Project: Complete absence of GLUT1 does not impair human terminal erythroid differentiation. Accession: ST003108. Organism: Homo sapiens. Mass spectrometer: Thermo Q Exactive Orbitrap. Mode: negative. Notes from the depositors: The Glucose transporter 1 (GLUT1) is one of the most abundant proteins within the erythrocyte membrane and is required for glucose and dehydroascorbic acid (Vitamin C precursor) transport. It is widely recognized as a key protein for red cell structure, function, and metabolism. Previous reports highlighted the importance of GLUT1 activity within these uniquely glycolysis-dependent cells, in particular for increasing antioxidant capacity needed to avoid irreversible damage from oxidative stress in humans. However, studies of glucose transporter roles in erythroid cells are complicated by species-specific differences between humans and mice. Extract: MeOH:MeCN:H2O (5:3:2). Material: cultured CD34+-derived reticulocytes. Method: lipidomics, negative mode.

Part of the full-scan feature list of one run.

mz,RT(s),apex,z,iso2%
245.139,252,2.4e4,-,-
615.170,252,1.7e4,-,-
131.070,252,1.6e4,-,-
239.078,253,1.1e5,-,-
407.266,253,4.7e4,-,-
445.243,253,2.2e4,-,-
327.181,253,2.2e4,-,-
178.098,253,1.7e4,-,-
169.830,253,1.6e4,-,-
175.962,253,1.4e4,-,-
443.243,253,4.5e4,-,-
438.108,253,2.2e4,-,-
373.315,253,2.1e4,-,-
310.004,253,2.1e4,-,-
298.247,253,1.8e4,-,-
167.834,254,1.4e5,-,-
200.858,254,2.5e4,-,-
127.872,254,2.3e4,-,-
403.198,254,2.1e4,-,-
150.055,254,1.6e4,-,-
473.239,254,1.6e4,-,-
165.066,254,1.5e4,-,-
165.058,254,3.5e4,-,-
227.092,254,2.9e4,-,-
220.147,254,1.5e4,-,-
594.124,254,1.4e4,-,-
144.869,255,2.5e4,-,-
227.990,255,1.9e4,-,-
231.175,255,1.9e4,-,-
773.635,255,1.7e4,-,-
691.566,255,1.7e4,-,-
249.817,255,1.4e4,-,-
313.130,255,2.2e4,-,-
534.135,255,1.8e4,-,-
127.050,255,1.3e4,-,-
344.078,256,4.7e4,-,-
221.081,256,4.0e4,-,-
490.253,256,2.1e4,-,-
341.270,256,1.8e4,-,-
519.391,256,1.7e4,-,-
325.185,256,1.5e5,-,-
359.172,256,3.6e4,-,-
319.056,256,3.0e4,-,-
367.262,256,2.6e4,-,-
281.125,256,2.5e4,-,-
145.864,256,4.1e4,-,-
447.135,256,3.5e4,-,-
128.998,256,2.8e4,-,-
341.174,256,2.7e4,-,-
257.176,256,2.7e4,-,-
389.182,256,2.6e4,-,-
255.088,256,2.3e4,-,-
253.145,256,2.0e4,-,-
425.364,256,1.9e4,-,-
317.197,256,1.4e4,-,-
135.894,257,3.1e4,-,-
130.995,257,2.2e4,-,-
292.712,257,1.5e4,-,-
353.200,257,1.4e4,-,-
509.362,257,1.6e5,1,46
346.075,257,5.1e4,-,-
137.027,257,4.6e4,-,-
503.201,257,2.5e4,-,-
366.269,257,2.1e4,-,-
968.196,257,2.0e4,-,-
187.884,258,4.4e4,-,-
374.054,258,3.4e4,-,-
335.026,258,2.4e4,-,-
317.059,258,2.1e4,-,-
169.830,258,1.9e4,-,-
227.023,258,2.6e4,-,-
468.289,258,1.6e4,-,-
321.053,258,1.6e4,-,-
501.206,259,8.4e4,-,-
365.265,259,7.4e4,-,-
173.885,259,6.7e4,-,-
206.974,259,5.5e4,-,-
168.831,259,5.1e4,-,-
285.207,259,3.1e4,-,-
146.866,259,2.7e4,-,-
243.087,259,2.3e4,-,-
343.213,259,1.9e4,-,-
459.225,259,1.8e4,-,-
241.056,259,1.3e4,-,-
166.834,259,1.3e5,-,-
265.947,259,6.3e4,-,-
145.864,259,3.4e4,-,-
347.035,259,2.1e4,-,-
375.167,259,1.9e4,-,-
311.150,259,1.8e4,-,-
209.959,259,1.7e4,-,-
375.294,259,1.7e4,-,-
606.449,259,1.6e4,-,-
399.239,259,1.6e4,-,-
413.155,260,1.3e5,-,-
139.006,260,1.3e5,-,-
158.014,260,3.3e4,-,-
567.007,260,2.9e4,-,-
440.105,260,2.8e4,-,-
587.340,260,2.1e4,-,-
